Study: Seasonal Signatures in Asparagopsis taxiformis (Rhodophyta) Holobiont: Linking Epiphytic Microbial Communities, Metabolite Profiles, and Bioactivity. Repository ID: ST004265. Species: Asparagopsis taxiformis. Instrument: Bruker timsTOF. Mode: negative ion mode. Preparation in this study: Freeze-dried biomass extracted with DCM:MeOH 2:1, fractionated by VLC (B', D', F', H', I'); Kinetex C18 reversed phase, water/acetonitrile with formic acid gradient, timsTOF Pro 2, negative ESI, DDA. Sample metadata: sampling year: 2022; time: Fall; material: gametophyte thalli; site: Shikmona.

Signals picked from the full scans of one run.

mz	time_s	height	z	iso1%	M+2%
485.2720	657	2.8e3	-	-	-
284.2619	657	2.8e3	-	-	-
645.5142	657	1.9e3	-	-	-
866.5372	657	1.8e3	-	-	-
755.4272	657	1.7e3	-	-	-
253.0939	657	1.7e3	-	-	-
332.2890	657	1.6e3	-	-	-
392.3112	657	1.6e3	-	-	-
590.3397	659	3.8e3	1	60	-
715.4197	659	3.4e3	-	-	-
114.9493	659	3.2e3	-	-	-
299.0449	659	2.8e3	-	-	-
290.7759	659	2.0e3	-	-	-
671.2986	659	1.4e3	-	-	-
170.8452	661	3.7e3	-	-	-
419.1519	661	2.9e3	-	-	-
237.0990	661	2.3e3	-	-	-
562.4409	661	2.0e3	-	-	-
239.0944	661	1.8e3	-	-	-
199.1708	661	1.6e3	-	-	-
969.5963	661	1.4e3	-	-	-
174.8412	663	3.6e3	-	-	-
230.8312	663	3.1e3	-	-	-
363.1851	663	2.4e3	-	-	-
365.2188	663	2.3e3	-	-	-
873.5066	663	2.1e3	1	69	-
871.4581	663	1.5e3	-	-	-
198.8401	663	1.5e3	-	-	-
732.2945	663	1.4e3	-	-	-
442.8570	665	3.7e3	2	90	-
500.8795	665	2.7e3	-	-	-
634.5193	665	1.8e3	-	-	-
755.5661	665	1.7e3	-	-	-
211.9217	665	1.6e3	-	-	-
658.5633	665	1.4e3	-	-	-
767.4931	666	3.8e3	-	-	-
403.3252	666	3.6e3	-	-	-
196.8431	666	2.9e3	-	-	-
779.5099	666	2.2e3	-	-	-
332.7287	666	1.8e3	-	-	-
132.9236	666	1.5e3	-	-	-
825.5182	666	1.4e3	-	-	-
451.4527	666	1.4e3	-	-	-
564.3454	668	3.6e3	-	-	-
759.5109	668	2.9e3	1	73	-
141.0172	668	2.3e3	-	-	-
189.8745	668	2.1e3	-	-	-
320.9984	668	2.0e3	-	-	-
965.4475	668	1.9e3	-	-	-
770.4883	668	1.7e3	-	-	-
725.4594	668	1.4e3	-	-	-
839.5293	668	1.3e3	-	-	-
311.1177	670	2.5e3	-	-	-
367.1626	670	2.4e3	-	-	-
1043.4164	670	1.7e3	-	-	-
302.9880	670	1.6e3	-	-	-
352.2052	670	1.1e3	-	-	-
616.4806	671	2.7e3	-	-	-
101.9245	671	1.6e3	-	-	-
556.4587	672	3.3e3	-	-	-
602.4643	672	2.4e3	-	-	-
127.0015	672	1.5e3	-	-	-
949.4669	673	2.1e3	-	-	-
973.5111	675	3.0e3	-	-	-
959.4952	676	2.4e3	-	-	-
449.8639	678	2.5e3	-	-	-
405.0374	679	3.3e3	-	-	-
391.0215	679	3.2e3	-	-	-
556.3012	679	3.1e3	-	-	-
332.2957	679	2.2e3	-	-	-
666.3023	679	1.9e3	-	-	-
536.2951	679	1.5e3	-	-	-
889.5439	681	2.2e3	-	-	-
423.4211	684	1.5e3	-	-	-
221.1546	688	1.6e3	-	-	-
197.9015	688	1.4e3	-	-	-
983.5948	689	3.7e3	1	65	-
720.2960	689	3.5e3	-	-	-
199.8976	690	2.1e3	-	-	-
973.5667	690	1.7e3	-	-	-
937.5879	691	1.7e3	-	-	-
356.8483	693	3.7e3	-	-	-
376.8564	695	2.6e3	-	-	-
237.9160	695	2.2e3	-	-	-
234.9209	695	1.6e3	-	-	-
154.9476	698	2.4e3	-	-	-
358.8446	698	1.6e3	-	-	-
239.9120	698	1.6e3	-	-	-
174.9541	698	1.5e3	-	-	-
114.9492	698	1.1e3	-	-	-
320.8817	699	2.9e3	-	-	-
378.8525	699	2.7e3	-	-	-
176.9496	699	2.2e3	-	-	-
156.9440	699	1.6e3	-	-	-
240.9083	700	3.1e3	-	-	-
100.9679	700	2.9e3	-	-	-
279.8714	700	2.7e3	-	-	-
217.8544	700	2.5e3	-	-	-
280.8678	700	2.1e3	-	-	-
172.9582	700	2.1e3	-	-	-
300.8751	700	1.8e3	-	-	-
322.8775	700	1.4e3	-	-	-
199.8514	700	1.3e3	-	-	-
360.8399	702	2.6e3	-	-	-
202.8911	702	2.5e3	-	-	-
298.8792	702	2.2e3	-	-	-
382.8410	702	2.1e3	-	-	-
420.8077	702	1.9e3	-	-	-
436.8210	703	3.4e3	1	40	66
511.1824	703	2.9e3	-	-	-
420.9726	703	2.0e3	-	-	-
180.9410	704	3.3e3	-	-	-
384.8360	704	1.7e3	-	-	-
174.8875	706	2.7e3	-	-	-
178.8447	706	2.5e3	-	-	-
180.8422	706	1.9e3	-	-	-
137.8919	707	3.5e3	-	-	-
227.8308	707	2.2e3	-	-	-
184.8638	708	1.4e3	-	-	-
354.8530	709	3.5e3	-	-	-
196.8694	709	2.6e3	-	-	-
302.8337	712	1.8e3	-	-	-
134.9732	714	1.5e3	-	-	-
246.8985	715	3.3e3	-	-	-
188.9057	715	2.5e3	-	-	-
180.9264	716	2.0e3	-	-	-
429.2139	717	1.8e3	-	-	-
288.8882	717	1.2e3	-	-	-
286.8911	719	3.6e3	-	-	-
392.8548	720	2.8e3	-	-	-
248.8953	720	1.2e3	-	-	-
242.8749	721	1.7e3	-	-	-
118.9517	721	1.6e3	-	-	-
239.8718	721	1.6e3	-	-	-
340.8019	721	1.2e3	-	-	-
240.8710	722	3.0e3	-	-	-
237.8717	722	2.2e3	-	-	-
300.8108	722	1.3e3	-	-	-
238.8706	723	2.3e3	-	-	-
458.8275	723	1.8e3	-	-	-
234.8724	723	1.7e3	-	-	-
160.8928	723	1.6e3	-	-	-
156.8950	724	1.3e3	-	-	-
162.8937	726	2.5e3	-	-	-
498.8198	726	1.4e3	-	-	-
428.8600	728	1.3e3	-	-	-
368.8494	729	1.8e3	-	-	-
403.8231	729	1.8e3	-	-	-
215.8379	729	1.2e3	-	-	-
456.8350	730	3.0e3	-	-	-
166.9575	730	1.9e3	-	-	-
423.8191	730	1.6e3	-	-	-
156.9211	731	3.5e3	-	-	-
718.7614	731	2.3e3	-	-	-
579.8135	731	1.6e3	-	-	-
668.7335	732	1.4e3	-	-	-
496.7964	733	2.7e3	-	-	-
562.7691	733	2.1e3	-	-	-
384.8769	733	1.7e3	-	-	-
300.8104	733	1.5e3	-	-	-
628.7714	733	1.5e3	-	-	-
824.7253	734	2.6e3	-	-	-
416.8996	734	2.2e3	-	-	-
522.8065	734	1.9e3	-	-	-
602.7613	734	1.5e3	-	-	-
580.8135	734	1.5e3	-	-	-
375.8550	735	3.0e3	-	-	-
540.8205	735	1.7e3	-	-	-
482.8715	735	1.5e3	-	-	-
312.8232	735	1.4e3	-	-	-
632.7938	735	1.4e3	-	-	-
367.8831	736	3.8e3	-	-	-
162.9602	736	3.5e3	-	-	-
192.9116	736	2.5e3	-	-	-
310.9355	736	2.0e3	-	-	-
376.9070	737	3.1e3	-	-	-
428.8383	737	1.5e3	-	-	-
640.7820	737	1.3e3	-	-	-
416.8423	738	3.5e3	-	-	-
417.8607	738	1.7e3	-	-	-
474.8482	738	1.5e3	-	-	-
408.8557	738	1.2e3	-	-	-
184.9680	739	1.6e3	-	-	-
350.8704	740	3.6e3	-	-	-
310.8782	742	2.6e3	-	-	-
244.9061	742	2.1e3	-	-	-
204.9710	742	1.9e3	-	-	-
562.7998	742	1.6e3	-	-	-
172.8433	742	1.5e3	-	-	-
270.9429	743	2.1e3	-	-	-
434.8535	743	2.0e3	-	-	-
328.8880	743	1.5e3	-	-	-
368.8851	743	1.3e3	-	-	-
564.7912	744	1.2e3	-	-	-
436.8440	747	1.9e3	-	-	-
476.8360	748	1.4e3	-	-	-
246.9429	749	2.4e3	-	-	-
264.9088	750	2.3e3	-	-	-
304.9012	750	1.5e3	-	-	-
220.9142	752	1.6e3	-	-	-
330.8807	753	1.4e3	-	-	-
370.8730	755	2.4e3	-	-	-
224.9160	764	1.9e3	-	-	-
188.9058	766	1.3e3	-	-	-
118.9517	773	1.3e3	-	-	-
244.9063	779	1.2e3	-	-	-
201.0257	790	1.6e3	-	-	-
188.9061	799	1.0e3	-	-	-
192.9116	800	1.3e3	-	-	-
306.8982	805	1.8e3	-	-	-
310.9355	806	1.5e3	-	-	-
270.9429	807	1.7e3	-	-	-
344.8777	808	1.4e3	-	-	-
370.8722	811	1.2e3	-	-	-
262.9080	812	1.4e3	-	-	-
288.8879	814	2.5e3	-	-	-
376.9073	814	1.7e3	-	-	-
364.8737	814	1.4e3	-	-	-
166.9576	815	1.6e3	-	-	-
456.8354	815	1.5e3	-	-	-
500.8160	816	2.1e3	-	-	-
506.8327	817	2.6e3	-	-	-
434.8456	818	2.4e3	-	-	-
299.0448	820	3.5e3	-	-	-
312.8237	820	1.3e3	-	-	-
407.0171	823	2.3e3	-	-	-
512.9815	823	1.8e3	-	-	-
343.0637	823	1.5e3	-	-	-
447.0087	823	1.2e3	-	-	-
339.0037	824	2.7e3	-	-	-
341.0455	824	1.7e3	-	-	-
321.0816	824	1.5e3	-	-	-
310.8783	827	2.8e3	-	-	-
204.9135	829	2.9e3	-	-	-
184.9682	829	1.2e3	-	-	-
352.8633	830	2.1e3	-	-	-
156.9434	830	1.7e3	-	-	-
390.8321	831	2.2e3	-	-	-
161.1004	831	1.5e3	-	-	-
246.9427	831	1.3e3	-	-	-
284.8677	832	3.1e3	-	-	-
244.9061	832	2.5e3	-	-	-
156.9212	833	3.8e3	-	-	-
220.9142	834	1.2e3	-	-	-
350.8396	835	2.4e3	-	-	-
292.1921	836	3.3e3	-	-	-
206.1550	838	2.6e3	-	-	-
286.8910	839	1.7e3	-	-	-
311.1684	840	2.0e3	-	-	-
180.9262	840	1.3e3	-	-	-
246.8984	842	2.3e3	-	-	-
305.2158	843	2.1e3	-	-	-
325.1848	845	2.5e3	-	-	-
339.2006	850	3.7e3	-	-	-
115.9208	850	1.1e3	-	-	-
325.3114	851	3.6e3	-	-	-
274.1826	851	1.8e3	-	-	-
196.8692	851	1.6e3	-	-	-
196.9029	851	1.3e3	-	-	-
473.2828	853	3.0e3	-	-	-
156.9549	853	1.3e3	-	-	-
216.8539	855	2.0e3	-	-	-
266.8230	858	1.4e3	-	-	-
383.1745	858	1.3e3	-	-	-
199.1703	859	3.8e3	-	-	-
256.8468	859	1.7e3	-	-	-
135.8948	859	1.4e3	-	-	-
116.9726	859	1.1e3	-	-	-
419.1512	861	2.9e3	-	-	-
174.8872	861	2.1e3	-	-	-
467.2305	862	2.5e3	-	-	-
421.1487	862	1.7e3	-	-	-
443.1415	863	1.9e3	-	-	-
130.9441	863	1.3e3	-	-	-
184.8638	864	2.0e3	-	-	-
475.3861	864	1.6e3	-	-	-
642.5758	864	1.6e3	-	-	-
366.1656	865	3.2e3	-	-	-
307.1960	865	2.4e3	-	-	-
429.2472	865	2.4e3	-	-	-
453.2708	865	2.2e3	-	-	-
276.7992	865	2.0e3	-	-	-
519.3907	866	3.7e3	-	-	-
679.5479	866	2.1e3	-	-	-
170.8451	866	1.6e3	-	-	-
316.7394	866	1.1e3	-	-	-
687.5787	867	2.4e3	-	-	-
343.2674	867	1.6e3	-	-	-
489.2685	867	1.1e3	-	-	-
641.5726	868	3.0e3	-	-	-
213.1863	868	1.9e3	-	-	-
465.2242	868	1.4e3	-	-	-
677.5497	869	3.6e3	1	59	-
617.4820	869	1.8e3	-	-	-
154.9474	870	2.5e3	-	-	-
587.3395	870	1.3e3	-	-	-
423.0272	870	1.1e3	-	-	-
284.2600	871	3.3e3	-	-	-
691.2866	871	2.8e3	-	-	-
409.2651	871	2.8e3	-	-	-
533.3519	871	2.7e3	1	55	-
704.2993	871	1.3e3	-	-	-
115.9206	871	1.3e3	-	-	-
700.3239	872	2.9e3	-	-	-
375.2935	872	2.7e3	-	-	-
449.2947	872	1.9e3	-	-	-
116.9726	872	1.4e3	-	-	-
312.2910	873	3.0e3	-	-	-
365.2186	873	1.1e3	-	-	-
520.3927	874	1.5e3	-	-	-
299.0450	876	1.3e3	-	-	-
240.0790	877	1.6e3	-	-	-
239.2021	878	3.2e3	-	-	-
172.9581	878	2.4e3	-	-	-
236.9162	878	1.4e3	-	-	-
158.9394	878	1.3e3	-	-	-
198.8969	880	1.6e3	-	-	-
276.8750	881	2.0e3	-	-	-
156.9551	881	1.5e3	-	-	-
196.8695	886	1.5e3	-	-	-
